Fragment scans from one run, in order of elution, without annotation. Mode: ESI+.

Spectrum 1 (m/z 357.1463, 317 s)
(357.1488 : 999), (355.2799 : 132), (133.0613 : 91), (309.1527 : 81), (135.1153 : 76), (333.1922 : 73), (249.1078 : 64), (187.0368 : 61), (299.1744 : 61), (353.1695 : 61)

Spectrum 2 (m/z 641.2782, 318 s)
(641.2724 : 999), (639.3082 : 589), (579.2758 : 232), (199.1476 : 210), (519.2498 : 160), (581.2880 : 160), (341.1766 : 128), (522.2329 : 125), (355.2642 : 119), (582.2687 : 119)

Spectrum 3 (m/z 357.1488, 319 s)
(357.1474 : 999), (332.3084 : 140), (245.1365 : 110), (232.8832 : 107), (340.2456 : 101), (213.0485 : 94), (155.0590 : 91), (201.1147 : 78), (355.2451 : 78), (228.1032 : 71)

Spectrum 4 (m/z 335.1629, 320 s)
(335.1604 : 999), (145.1480 : 102), (277.0930 : 94), (279.2331 : 92), (293.1376 : 85), (167.0265 : 83), (294.1357 : 78), (306.9496 : 76), (191.8846 : 73), (205.1328 : 73)

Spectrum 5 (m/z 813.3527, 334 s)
(813.3495 : 999), (753.3320 : 260), (811.3692 : 140), (169.1359 : 131), (215.1287 : 125), (143.0822 : 119), (169.1220 : 99), (357.1471 : 93), (353.2016 : 91), (677.4258 : 89)

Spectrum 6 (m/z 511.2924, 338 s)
(511.2852 : 999), (509.2871 : 197), (339.2892 : 138), (447.6981 : 102), (340.2983 : 100), (389.2303 : 92), (452.5107 : 92), (321.6579 : 87), (337.0532 : 81), (453.2569 : 79)

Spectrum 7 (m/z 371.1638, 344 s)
(371.1617 : 999), (346.2119 : 412), (184.0675 : 104), (351.0185 : 104), (306.2281 : 98), (358.1411 : 98), (244.9243 : 86), (328.1989 : 86), (327.0686 : 82), (347.2353 : 82)

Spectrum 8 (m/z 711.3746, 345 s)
(371.1640 : 999), (349.1820 : 233), (385.1981 : 180), (639.2078 : 150), (709.3536 : 146), (385.2547 : 140), (399.2469 : 120), (218.1444 : 117), (403.2108 : 110), (622.8756 : 107)

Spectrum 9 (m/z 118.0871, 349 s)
(118.0854 : 999), (117.0684 : 186), (117.9824 : 44), (117.9590 : 39)

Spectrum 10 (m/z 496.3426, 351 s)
(184.0741 : 999), (496.3427 : 984), (104.1124 : 245), (121.1034 : 212), (401.1661 : 191), (375.2155 : 161), (263.2891 : 135), (258.2478 : 132), (87.0356 : 111), (379.2300 : 111)

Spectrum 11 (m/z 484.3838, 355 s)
(467.3594 : 999), (484.3873 : 658), (468.3598 : 259), (89.0602 : 246), (340.2912 : 211), (133.0877 : 202), (327.2018 : 190), (141.1614 : 171), (481.3238 : 106), (117.0906 : 104)

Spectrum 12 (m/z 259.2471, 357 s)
(230.2497 : 999), (240.2326 : 381), (259.2496 : 260), (231.2526 : 134), (241.2327 : 93), (212.2389 : 79)

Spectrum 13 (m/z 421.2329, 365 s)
(421.2371 : 999), (419.1836 : 318), (299.2305 : 171), (173.0281 : 133), (221.0547 : 120), (139.1127 : 113), (292.0293 : 113), (316.0715 : 110), (414.1076 : 110), (151.1173 : 106)

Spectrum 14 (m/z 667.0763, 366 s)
(133.0849 : 999), (667.0743 : 988), (89.0604 : 967), (665.4167 : 798), (177.1127 : 744), (247.2074 : 618), (291.2333 : 352), (127.1466 : 331), (451.2357 : 323), (188.1027 : 320)

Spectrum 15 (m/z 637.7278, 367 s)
(133.0846 : 999), (89.0613 : 841), (637.7263 : 620), (177.1120 : 403), (85.1026 : 388), (102.0679 : 385), (630.7266 : 373), (632.3849 : 349), (291.2271 : 334), (451.2298 : 334)

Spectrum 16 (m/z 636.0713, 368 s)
(133.0866 : 999), (89.0608 : 802), (177.1132 : 788), (636.0792 : 347), (291.2390 : 340), (247.2039 : 218), (630.7333 : 206), (121.0640 : 192), (87.0450 : 182), (634.4229 : 182)

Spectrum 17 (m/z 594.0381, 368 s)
(133.0875 : 999), (89.0608 : 609), (177.1131 : 374), (210.1178 : 329), (594.0327 : 281), (121.0639 : 251), (291.2333 : 233), (592.0474 : 179), (495.2553 : 174), (311.2027 : 167)

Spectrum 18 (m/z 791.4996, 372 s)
(791.4958 : 999), (789.0240 : 864), (788.5200 : 783), (133.0866 : 772), (89.0607 : 451), (789.5305 : 372), (247.2055 : 358), (291.2303 : 290), (177.1115 : 179), (495.2588 : 157)

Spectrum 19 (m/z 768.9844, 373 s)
(768.9837 : 999), (766.5111 : 805), (767.0111 : 555), (133.0856 : 349), (247.2072 : 241), (89.0603 : 223), (291.2350 : 216), (177.1134 : 200), (87.0460 : 175), (757.9952 : 156)

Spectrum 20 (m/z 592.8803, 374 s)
(133.0857 : 999), (592.8834 : 586), (89.0610 : 516), (177.1122 : 395), (121.0675 : 243), (291.2332 : 238), (247.2063 : 226), (582.3952 : 214), (584.3638 : 214), (85.1015 : 201)

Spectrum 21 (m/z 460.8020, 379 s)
(291.2345 : 999), (133.0879 : 815), (232.1299 : 737), (123.1180 : 689), (385.2774 : 592), (245.2239 : 582), (265.2198 : 562), (254.1429 : 553), (247.2019 : 475), (89.0598 : 466)

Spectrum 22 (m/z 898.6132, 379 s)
(898.6156 : 999), (133.0868 : 297), (89.0587 : 200), (247.2085 : 176), (894.4527 : 91), (895.4991 : 87), (895.5855 : 87), (897.0649 : 87), (135.0794 : 80), (292.2455 : 74)

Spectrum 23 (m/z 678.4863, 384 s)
(678.4777 : 999), (133.0866 : 267), (675.4711 : 250), (291.2327 : 226), (662.4517 : 208), (661.4546 : 200), (177.1149 : 194), (247.2083 : 174), (292.2379 : 145), (89.0630 : 143)

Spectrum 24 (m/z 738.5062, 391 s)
(738.5042 : 999), (735.4046 : 42), (735.4736 : 30), (133.0871 : 28), (438.2558 : 24), (736.5012 : 24), (735.5478 : 23), (325.2730 : 23), (736.4608 : 23), (617.3289 : 21)

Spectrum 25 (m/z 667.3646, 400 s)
(667.3659 : 999), (665.3880 : 414), (607.3459 : 184), (547.3233 : 160), (664.4766 : 142), (663.4811 : 130), (487.3032 : 85), (605.3759 : 85), (489.3136 : 78), (664.3640 : 77)

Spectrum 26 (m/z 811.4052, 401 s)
(811.4131 : 999), (809.4334 : 300), (691.3720 : 267), (751.3875 : 208), (571.3272 : 150), (511.3113 : 132), (187.1537 : 129), (631.3523 : 109), (133.0874 : 103), (225.1605 : 103)

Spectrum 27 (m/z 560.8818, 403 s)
(133.0863 : 999), (177.1129 : 994), (89.0613 : 825), (558.4150 : 627), (560.8743 : 622), (552.3690 : 517), (550.3990 : 497), (461.2624 : 372), (423.2523 : 323), (499.3329 : 299)

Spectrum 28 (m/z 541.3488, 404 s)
(541.3486 : 999), (530.3513 : 181), (133.0842 : 162), (530.8587 : 140), (538.8717 : 139), (539.3724 : 122), (183.2091 : 108), (177.1138 : 102), (89.0584 : 97), (188.1086 : 59)

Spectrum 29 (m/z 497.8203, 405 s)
(497.8248 : 999), (495.2960 : 858), (133.0870 : 240), (496.3058 : 224), (435.2683 : 184), (89.0614 : 171), (210.1162 : 164), (199.1262 : 140), (298.1696 : 134), (177.1076 : 122)

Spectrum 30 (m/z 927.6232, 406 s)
(927.6232 : 999), (925.4760 : 285), (923.6691 : 113), (924.6765 : 84), (89.0635 : 67), (924.5022 : 57), (745.4263 : 51), (923.5198 : 51), (178.1178 : 47), (865.4723 : 35)

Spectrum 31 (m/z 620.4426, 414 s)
(620.4431 : 999), (540.0106 : 139), (393.9727 : 99), (289.9431 : 71), (477.9919 : 69), (413.9738 : 64), (331.9525 : 63), (245.9371 : 63), (558.0167 : 57), (455.9908 : 57)

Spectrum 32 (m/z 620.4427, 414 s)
(620.4430 : 999), (540.0064 : 195), (477.9907 : 76), (243.9423 : 64), (558.0156 : 63), (245.9383 : 61), (247.9323 : 56), (413.9760 : 53), (455.9880 : 51), (393.9746 : 45)

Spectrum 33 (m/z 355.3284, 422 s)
(331.2998 : 999), (77.0096 : 666), (332.2997 : 540), (131.0903 : 422), (353.1668 : 400), (162.1369 : 311), (313.2910 : 296), (134.1110 : 259), (353.3203 : 259), (321.3060 : 244)

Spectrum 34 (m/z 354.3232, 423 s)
(331.3022 : 999), (313.2984 : 261), (85.0468 : 247), (338.3412 : 210), (90.9815 : 201), (79.0221 : 163), (113.1314 : 163), (131.0877 : 159), (221.2249 : 145), (336.8750 : 140)

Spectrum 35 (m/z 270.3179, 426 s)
(270.3141 : 999), (228.2377 : 159), (85.1056 : 104), (99.0790 : 76), (229.9197 : 73), (228.1650 : 61)

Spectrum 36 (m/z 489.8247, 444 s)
(489.8240 : 999), (373.2187 : 324), (89.0611 : 311), (177.1078 : 246), (478.3325 : 246), (124.0820 : 210), (283.2606 : 195), (479.3412 : 182), (210.1180 : 156), (166.0831 : 140)

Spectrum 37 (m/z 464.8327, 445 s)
(133.0871 : 999), (351.2057 : 916), (177.1124 : 749), (89.0603 : 718), (457.3257 : 708), (337.2481 : 603), (265.1669 : 593), (144.0856 : 520), (139.1498 : 489), (456.3198 : 489)

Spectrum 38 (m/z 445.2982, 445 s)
(445.2957 : 999), (89.0599 : 286), (133.0833 : 283), (210.1228 : 150), (149.0925 : 146), (443.3472 : 146), (133.0678 : 140), (98.9826 : 133), (177.1142 : 133), (371.2116 : 114)

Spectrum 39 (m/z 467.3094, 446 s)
(467.3096 : 999), (133.0887 : 207), (456.3223 : 157), (351.1936 : 148), (166.0939 : 139), (177.1121 : 139), (89.0605 : 125), (283.2735 : 120), (465.2632 : 120), (243.1797 : 98)

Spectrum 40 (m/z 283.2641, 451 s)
(283.2649 : 999), (95.0869 : 129), (110.0695 : 86), (113.1317 : 72), (155.1794 : 68), (97.1002 : 66), (228.8622 : 63), (225.2224 : 59), (243.2560 : 59), (195.1644 : 54)

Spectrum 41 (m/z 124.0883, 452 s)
(124.0876 : 999), (119.9501 : 105)

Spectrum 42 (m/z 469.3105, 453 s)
(469.3141 : 999), (459.5245 : 65), (160.0773 : 63), (433.3146 : 61), (434.3797 : 61), (287.1665 : 58), (351.2186 : 53), (467.2996 : 53), (407.2495 : 51), (239.1509 : 48)

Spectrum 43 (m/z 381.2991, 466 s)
(381.2955 : 999), (338.3426 : 157), (379.1378 : 116), (343.3904 : 94), (326.7985 : 89), (338.3129 : 86), (127.1161 : 83), (252.8192 : 78), (363.2915 : 68), (153.1241 : 63)

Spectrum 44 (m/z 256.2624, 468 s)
(256.2657 : 999), (180.0748 : 80), (207.0804 : 72), (207.8761 : 54)

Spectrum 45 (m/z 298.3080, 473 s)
(298.3086 : 999), (256.2652 : 678), (257.2733 : 312), (256.2308 : 79), (187.1275 : 63), (233.0428 : 61), (133.0855 : 60), (194.0751 : 56), (135.0970 : 54), (232.1420 : 52)

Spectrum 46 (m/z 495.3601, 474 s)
(311.2925 : 999), (133.0850 : 262), (89.0598 : 168), (177.1132 : 147), (283.2164 : 140), (239.2003 : 113), (484.8377 : 101), (98.9770 : 96), (244.1345 : 96), (229.0210 : 73)

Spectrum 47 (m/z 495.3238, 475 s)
(495.3233 : 999), (311.2937 : 356), (312.2993 : 100), (133.0846 : 61), (177.1140 : 45), (155.0979 : 31), (221.1377 : 28), (87.0438 : 27), (492.8172 : 26), (89.0621 : 26)

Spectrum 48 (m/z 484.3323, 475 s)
(311.2953 : 999), (312.2969 : 437), (482.3707 : 204), (262.1611 : 199), (232.1226 : 170), (144.0764 : 141), (89.0576 : 136), (463.2459 : 131), (355.3232 : 126), (229.2363 : 121)

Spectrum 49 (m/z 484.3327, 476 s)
(311.2981 : 999), (312.3060 : 480), (481.2602 : 362), (267.2614 : 353), (445.3031 : 333), (481.4090 : 333), (166.0841 : 323), (100.0816 : 313), (210.1125 : 313), (289.2437 : 313)

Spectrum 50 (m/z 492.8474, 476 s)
(311.2957 : 999), (312.3013 : 330), (89.0594 : 210), (133.0870 : 186), (125.1346 : 109), (256.2400 : 109), (222.1354 : 106), (152.0982 : 85), (373.3036 : 76), (435.3629 : 76)

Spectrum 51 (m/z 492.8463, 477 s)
(311.2936 : 999), (330.2463 : 746), (83.0914 : 563), (484.8407 : 535), (403.8226 : 520), (133.0828 : 506), (98.9891 : 478), (366.7092 : 422), (199.1054 : 408), (297.2881 : 408)

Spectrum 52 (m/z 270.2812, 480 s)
(270.2805 : 999), (95.0851 : 55), (137.1280 : 55), (235.2067 : 53)

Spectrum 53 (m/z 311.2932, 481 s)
(311.2966 : 999), (88.0778 : 175), (270.2907 : 104), (266.7671 : 71), (200.8586 : 55), (268.2644 : 51), (268.3024 : 51), (254.2357 : 41)

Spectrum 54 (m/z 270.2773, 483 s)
(230.2112 : 999)

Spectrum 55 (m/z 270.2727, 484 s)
(85.1040 : 999), (252.2412 : 672), (229.2378 : 365), (212.2448 : 346)

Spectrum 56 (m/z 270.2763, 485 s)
(270.2796 : 999), (95.0857 : 78), (85.1042 : 72), (255.2369 : 72), (128.1292 : 67), (252.2682 : 47), (125.9664 : 44)

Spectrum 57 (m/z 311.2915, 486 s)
(311.2949 : 999), (270.2760 : 126), (88.0750 : 74), (81.0738 : 39), (273.8727 : 30), (294.3211 : 29), (125.0937 : 27), (306.9057 : 27), (117.0902 : 26)

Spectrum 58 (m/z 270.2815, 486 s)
(270.2789 : 999), (85.1006 : 144), (220.9159 : 107), (196.2135 : 68), (148.0863 : 61), (256.1512 : 61), (189.1145 : 41)

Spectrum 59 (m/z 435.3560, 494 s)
(98.9842 : 999), (311.2938 : 439), (197.0127 : 88), (312.3048 : 64), (164.9637 : 61), (283.0539 : 61), (135.0776 : 54), (433.3033 : 54), (182.9822 : 51), (417.3451 : 49)

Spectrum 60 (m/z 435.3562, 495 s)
(98.9850 : 999), (433.3004 : 139), (116.9943 : 117), (311.2969 : 107), (267.1743 : 90), (268.1745 : 75), (215.9899 : 73), (133.0855 : 64), (247.0256 : 64), (85.0999 : 58)

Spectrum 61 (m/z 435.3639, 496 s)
(98.9851 : 999), (311.2854 : 207), (197.0126 : 100), (197.9765 : 73), (312.3023 : 71), (214.9870 : 69), (167.9825 : 65), (267.1036 : 65), (99.0239 : 63), (267.1694 : 56)

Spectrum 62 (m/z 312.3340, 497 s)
(271.2855 : 999), (276.0941 : 856), (85.1092 : 799), (145.1061 : 799), (310.3551 : 684), (154.8562 : 628), (213.0576 : 628), (270.0905 : 628), (187.1978 : 599), (310.2444 : 513)

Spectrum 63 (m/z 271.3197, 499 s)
(271.3201 : 999), (124.1190 : 687), (156.0068 : 645), (98.1077 : 562)

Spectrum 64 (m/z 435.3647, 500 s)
(98.9841 : 999), (433.3096 : 156), (116.9965 : 147), (229.0054 : 116), (213.0030 : 102), (182.9808 : 66), (142.0818 : 54), (351.1782 : 50), (352.1872 : 43), (113.1313 : 41)

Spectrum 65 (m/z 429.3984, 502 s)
(109.1020 : 999), (393.3774 : 265), (427.3084 : 227), (127.1136 : 197), (411.3688 : 82), (394.3902 : 66), (267.2722 : 62), (110.1043 : 61), (269.2704 : 48)

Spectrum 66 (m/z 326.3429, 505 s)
(326.3455 : 999), (284.2933 : 380), (285.2988 : 130), (125.1347 : 90), (113.1346 : 85), (167.1412 : 75), (211.1053 : 75), (284.0661 : 72), (97.0949 : 65), (149.1310 : 65)

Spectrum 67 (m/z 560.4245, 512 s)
(557.4429 : 999), (558.4436 : 631), (117.0929 : 377), (175.1328 : 174), (406.1855 : 168), (115.1125 : 136), (290.8410 : 124), (233.1725 : 118), (311.2974 : 106), (279.7078 : 103)

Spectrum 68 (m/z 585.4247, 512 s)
(582.9050 : 999), (582.4018 : 724), (583.3947 : 482), (311.2993 : 233), (582.3592 : 207), (117.0895 : 190), (109.1067 : 178), (95.0534 : 169), (214.1282 : 161), (295.1884 : 144)

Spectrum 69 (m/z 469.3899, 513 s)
(469.3895 : 999), (467.5452 : 205), (466.5319 : 189), (126.0180 : 150), (467.3553 : 144), (466.4830 : 128), (107.0871 : 99), (137.0973 : 93), (167.0596 : 90), (274.7613 : 86)

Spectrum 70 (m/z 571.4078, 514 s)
(569.4021 : 999), (115.1139 : 202), (185.1358 : 202), (243.1765 : 158), (87.0424 : 137), (117.0932 : 135), (569.3501 : 128), (81.0325 : 121), (275.1067 : 105), (405.3140 : 91)

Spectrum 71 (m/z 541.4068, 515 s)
(541.4045 : 999), (538.3765 : 219), (375.2065 : 135), (283.2861 : 130), (282.2940 : 110), (102.0699 : 87), (312.2914 : 87), (240.8693 : 82), (271.2276 : 82), (145.0852 : 76)

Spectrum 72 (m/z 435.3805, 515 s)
(98.9847 : 999), (116.9940 : 224), (433.2963 : 104), (230.9965 : 95), (198.9923 : 91), (95.0885 : 86), (433.2059 : 84), (263.0995 : 81), (213.0113 : 79), (195.0218 : 77)

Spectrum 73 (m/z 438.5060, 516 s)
(438.5059 : 999), (98.9845 : 467), (80.9744 : 82), (268.0957 : 75), (121.0983 : 73), (268.1754 : 73), (169.1922 : 66), (265.0771 : 59), (317.2294 : 56), (247.1004 : 54)

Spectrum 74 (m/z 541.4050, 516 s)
(541.4069 : 999), (538.3761 : 199), (538.5356 : 175), (538.5650 : 161), (312.2943 : 158), (286.0056 : 122), (539.5309 : 119), (538.8940 : 104), (119.0972 : 101), (241.1383 : 101)

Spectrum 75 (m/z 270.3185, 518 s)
(270.3171 : 999), (85.9099 : 109), (209.1945 : 93), (170.0612 : 78), (225.2236 : 78), (195.0847 : 71), (193.1057 : 62), (224.2762 : 62), (147.1166 : 56)

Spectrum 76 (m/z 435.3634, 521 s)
(98.9847 : 999), (433.3013 : 107), (267.1740 : 62), (229.0031 : 50), (116.9954 : 47)

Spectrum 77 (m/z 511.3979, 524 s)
(511.3999 : 999), (509.5503 : 442), (508.5465 : 414), (284.1826 : 106), (368.3551 : 87), (117.0826 : 78), (493.1009 : 78), (509.3026 : 64), (76.0499 : 62), (436.3662 : 62)

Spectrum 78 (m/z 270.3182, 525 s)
(270.3149 : 999), (252.1740 : 52), (213.1248 : 45), (140.1012 : 44), (217.1582 : 44), (169.0474 : 32)

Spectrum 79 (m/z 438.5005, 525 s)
(438.5045 : 999), (98.9834 : 843), (133.0909 : 104), (196.9988 : 93), (422.0730 : 70), (231.1734 : 61), (229.2010 : 52), (379.2135 : 50), (413.2203 : 45), (85.0971 : 43)

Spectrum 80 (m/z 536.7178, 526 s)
(282.2777 : 999), (186.1244 : 260), (283.2785 : 254), (281.2961 : 231), (117.0923 : 201), (175.1406 : 175), (281.2691 : 119), (299.0681 : 119), (371.0992 : 119), (233.1751 : 115)

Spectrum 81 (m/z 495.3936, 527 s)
(98.9845 : 999), (435.3615 : 176), (116.9954 : 165), (267.1743 : 122), (169.1716 : 73), (457.3419 : 53), (466.3851 : 50), (310.8319 : 47), (437.3684 : 45), (206.1141 : 41)

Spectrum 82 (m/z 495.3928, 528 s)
(98.9852 : 999), (435.3532 : 148), (267.1705 : 131), (457.3392 : 72), (116.9944 : 70), (436.3658 : 66)

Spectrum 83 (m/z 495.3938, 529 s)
(98.9846 : 999), (435.3571 : 258), (267.1738 : 124), (457.3526 : 63), (436.3583 : 62)

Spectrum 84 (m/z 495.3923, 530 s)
(98.9847 : 999), (435.3594 : 234), (267.1713 : 172), (457.3381 : 138), (116.9953 : 63), (436.3642 : 42)

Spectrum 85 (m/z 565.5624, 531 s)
(282.2790 : 999), (310.3109 : 652), (327.3392 : 259), (283.2875 : 257), (563.3765 : 232), (299.3030 : 181), (311.3183 : 181), (281.2984 : 173), (562.3611 : 130), (309.3290 : 127)

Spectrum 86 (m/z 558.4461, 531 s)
(124.0874 : 999), (175.1310 : 151), (87.0457 : 135), (556.3970 : 110), (81.0305 : 109), (115.0764 : 93), (220.8900 : 82), (555.4216 : 78), (373.0963 : 77), (176.1315 : 66)

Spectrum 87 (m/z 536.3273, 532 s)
(282.2815 : 999), (299.3086 : 469), (198.9125 : 466), (365.1791 : 193), (366.1761 : 167), (477.2876 : 167), (533.3589 : 161), (196.9163 : 146), (309.1079 : 144), (445.2081 : 132)

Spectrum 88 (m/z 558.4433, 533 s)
(124.0877 : 999), (556.3777 : 256), (175.1352 : 152), (218.1485 : 135), (233.1779 : 116), (206.9139 : 113), (77.0646 : 111), (235.1891 : 97), (363.3074 : 97), (515.3220 : 89)

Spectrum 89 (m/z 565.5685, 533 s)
(282.2774 : 999), (565.5704 : 972), (310.3126 : 833), (281.2937 : 246), (311.3124 : 233), (299.3051 : 222), (327.3376 : 145), (283.2795 : 140), (562.3297 : 94), (132.1014 : 86)

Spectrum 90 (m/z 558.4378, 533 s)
(124.0861 : 999), (117.0932 : 219), (175.1336 : 129), (515.3218 : 94), (289.0813 : 92), (373.0898 : 85), (125.0899 : 81), (98.9835 : 74), (244.1481 : 74), (310.2433 : 69)

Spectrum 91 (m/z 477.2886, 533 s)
(98.9848 : 999), (435.3613 : 159), (267.1711 : 102), (268.1756 : 76), (116.9949 : 73)

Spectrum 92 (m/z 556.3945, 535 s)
(124.0869 : 999), (117.0902 : 249), (244.1717 : 173), (175.1335 : 157), (98.9837 : 141), (215.1447 : 125), (553.3528 : 125), (554.4391 : 113), (554.4897 : 104), (186.1267 : 99)

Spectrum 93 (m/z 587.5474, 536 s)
(587.5446 : 999), (586.0421 : 253), (224.1277 : 111), (385.8520 : 102), (521.3834 : 102), (499.3429 : 90), (541.2714 : 90), (131.0528 : 84), (236.9375 : 84), (334.2269 : 70)

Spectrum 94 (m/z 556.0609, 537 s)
(124.0873 : 999), (117.0922 : 267), (175.1363 : 199), (87.0453 : 186), (553.8423 : 164), (554.4198 : 141), (553.3533 : 135), (545.3690 : 126), (235.1657 : 98), (98.9849 : 94)

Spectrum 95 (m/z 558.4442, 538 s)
(124.0865 : 999), (117.0923 : 838), (81.0315 : 260), (244.1665 : 230), (87.0478 : 166), (186.1232 : 166), (157.1029 : 156), (175.1299 : 139), (187.1276 : 108), (292.2158 : 108)

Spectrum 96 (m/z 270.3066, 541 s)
(85.1013 : 999), (227.2569 : 312), (268.2597 : 296), (213.1964 : 250), (231.9198 : 250)

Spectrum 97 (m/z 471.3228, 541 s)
(471.3286 : 999), (408.3318 : 116), (384.7446 : 96), (162.9076 : 90), (429.3338 : 90), (367.0041 : 87), (300.2575 : 79), (361.1629 : 76), (433.2964 : 76), (238.8772 : 71)

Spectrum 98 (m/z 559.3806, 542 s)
(124.0873 : 999), (559.3766 : 358), (175.1323 : 102), (186.1174 : 95), (87.0471 : 63), (557.3806 : 63), (151.0556 : 61), (515.3267 : 61), (311.7269 : 58), (190.8962 : 53)

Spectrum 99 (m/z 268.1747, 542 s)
(98.9859 : 999), (153.9709 : 380), (119.0717 : 310), (115.0596 : 260), (226.2527 : 220), (99.1180 : 170), (228.2288 : 170)

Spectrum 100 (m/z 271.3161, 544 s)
(100.1285 : 999), (190.0622 : 825), (212.2375 : 724), (85.1020 : 574), (254.2703 : 500), (206.8624 : 450)

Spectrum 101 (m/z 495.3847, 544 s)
(98.9848 : 999), (435.3625 : 241), (267.1711 : 212), (457.3373 : 84), (116.9954 : 78), (436.3673 : 77), (493.2242 : 59), (268.1768 : 55)

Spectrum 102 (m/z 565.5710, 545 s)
(565.5671 : 999), (282.2801 : 647), (310.3109 : 536), (327.3393 : 152), (311.3145 : 149), (283.2830 : 140), (281.2957 : 134), (299.3073 : 116), (309.3303 : 113), (328.3427 : 41)

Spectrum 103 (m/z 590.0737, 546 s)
(587.5502 : 999), (588.5479 : 552), (310.3078 : 123), (588.4175 : 88), (585.2955 : 83), (587.4854 : 68), (175.1381 : 63), (117.0907 : 62), (87.0421 : 57), (183.0265 : 55)

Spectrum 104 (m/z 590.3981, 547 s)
(587.5530 : 999), (588.5540 : 345), (590.3977 : 196), (587.4139 : 152), (175.1364 : 112), (588.4141 : 90), (117.0891 : 89), (310.3103 : 84), (587.4965 : 82), (311.3077 : 78)

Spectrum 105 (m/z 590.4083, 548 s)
(587.5494 : 999), (588.5491 : 464), (590.3997 : 318), (175.1346 : 142), (235.1703 : 123), (310.3145 : 122), (588.4830 : 103), (588.3748 : 94), (587.2903 : 86), (247.8311 : 80)

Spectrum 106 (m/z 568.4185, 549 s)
(282.2789 : 999), (310.3098 : 992), (565.5666 : 710), (566.5684 : 395), (283.2831 : 269), (299.3065 : 185), (309.3266 : 181), (311.3125 : 177), (327.3413 : 167), (281.2962 : 155)

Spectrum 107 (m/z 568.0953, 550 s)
(310.3107 : 999), (282.2790 : 909), (565.5657 : 814), (566.5687 : 324), (311.3135 : 242), (283.2826 : 209), (299.3045 : 150), (309.3275 : 144), (327.3370 : 109), (117.0902 : 106)

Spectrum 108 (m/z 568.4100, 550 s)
(565.5675 : 999), (282.2800 : 803), (310.3109 : 676), (566.5692 : 515), (311.3169 : 217), (283.2830 : 182), (299.3073 : 163), (309.3266 : 159), (281.2953 : 128), (327.3372 : 114)

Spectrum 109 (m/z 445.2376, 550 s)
(445.2389 : 999), (443.3279 : 410), (399.2340 : 112), (193.0992 : 92), (119.0951 : 77), (98.9892 : 68), (400.2426 : 68), (429.0581 : 68), (235.1680 : 61), (195.1208 : 55)

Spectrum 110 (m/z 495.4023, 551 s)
(98.9845 : 999), (435.3603 : 259), (267.1720 : 171), (436.3614 : 67)

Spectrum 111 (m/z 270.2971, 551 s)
(202.0252 : 999), (85.1022 : 973), (169.1949 : 789), (251.2048 : 631), (253.1833 : 605)

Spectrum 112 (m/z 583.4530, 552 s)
(583.4527 : 999), (117.0917 : 99), (175.1299 : 71), (186.1214 : 58), (310.3025 : 55), (269.0438 : 52), (157.0994 : 50), (313.1939 : 50), (233.1776 : 48), (267.1763 : 48)

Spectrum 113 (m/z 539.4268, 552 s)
(282.2813 : 999), (539.4332 : 643), (537.5354 : 494), (299.3053 : 271), (281.2944 : 190), (87.0428 : 163), (256.2576 : 138), (371.0931 : 92), (537.2475 : 92), (233.1562 : 90)

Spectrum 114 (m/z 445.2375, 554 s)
(445.2416 : 999), (443.3326 : 549), (443.2963 : 244), (399.2421 : 203), (391.3005 : 106), (327.2286 : 103), (149.0345 : 97), (204.1332 : 97), (189.0915 : 91), (402.8802 : 91)

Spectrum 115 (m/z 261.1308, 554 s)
(261.1306 : 999), (117.0719 : 72), (206.0956 : 69), (246.0502 : 60), (233.9009 : 45)

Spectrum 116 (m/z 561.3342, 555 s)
(559.3812 : 999), (282.2817 : 821), (310.3084 : 747), (124.0876 : 441), (327.3387 : 248), (559.5166 : 190), (515.3251 : 130), (118.0876 : 114), (299.3070 : 114), (281.3002 : 97)

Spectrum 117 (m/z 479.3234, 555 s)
(98.9851 : 999), (479.3258 : 126), (436.3650 : 111), (435.3559 : 76), (267.1731 : 71), (116.9936 : 68), (87.0451 : 52)

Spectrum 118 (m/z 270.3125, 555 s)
(85.1050 : 999), (193.1530 : 555), (226.2521 : 555), (152.0661 : 481), (119.9727 : 444), (142.1694 : 444), (268.2339 : 444), (183.0611 : 370)

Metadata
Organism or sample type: Homo sapiens
Acquired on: maXis
Study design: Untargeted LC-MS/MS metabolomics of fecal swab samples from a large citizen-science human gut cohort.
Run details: extract: 90% ethanol, resuspended in 50% methanol; clinical group: unhealthy (not otherwise specified); material: feces
Title: AmericanGut3K dataset
